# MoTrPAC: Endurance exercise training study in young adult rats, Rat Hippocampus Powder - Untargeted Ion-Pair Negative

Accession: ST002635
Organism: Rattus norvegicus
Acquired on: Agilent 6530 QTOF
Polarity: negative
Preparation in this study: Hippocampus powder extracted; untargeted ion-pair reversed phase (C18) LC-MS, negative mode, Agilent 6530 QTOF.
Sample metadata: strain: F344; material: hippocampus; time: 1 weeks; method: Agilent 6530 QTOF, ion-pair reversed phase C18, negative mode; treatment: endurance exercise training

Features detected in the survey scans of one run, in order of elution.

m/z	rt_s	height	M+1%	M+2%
885.064	402	1.2e3	-	-
1101.025	402	1.2e3	-	-
534.185	402	1.1e3	-	-
1120.961	402	1.1e3	-	-
1034.999	402	1.1e3	-	-
494.048	402	9.1e2	-	-
656.974	403	3.8e3	-	-
472.063	403	3.5e3	-	-
552.983	403	3.3e3	-	-
1038.947	403	3.2e3	-	-
746.978	403	3.0e3	-	-
1185.035	403	2.9e3	-	-
850.970	403	2.9e3	-	-
1016.967	403	2.5e3	56	-
897.008	403	2.4e3	-	-
1194.994	403	2.3e3	-	-
1179.018	403	2.2e3	-	-
1007.008	403	2.1e3	-	-
1134.968	403	1.9e3	-	-
650.958	403	1.9e3	-	-
1188.980	403	1.7e3	-	-
822.969	403	1.7e3	-	-
841.010	403	1.6e3	-	-
985.022	403	1.6e3	-	-
574.967	403	1.5e3	-	-
1075.038	403	1.5e3	-	-
834.994	403	1.5e3	-	-
1136.927	403	1.5e3	-	-
1104.986	403	1.3e3	-	-
813.013	403	1.3e3	-	-
770.921	403	1.2e3	-	-
932.975	403	1.2e3	-	-
936.966	403	1.1e3	-	-
711.033	403	1.1e3	-	-
1000.999	403	1.1e3	-	-
580.981	403	1.1e3	-	-
664.993	403	1.1e3	-	-
964.915	403	1.1e3	-	-
560.076	403	1.1e3	-	-
925.007	404	4.1e3	28	-
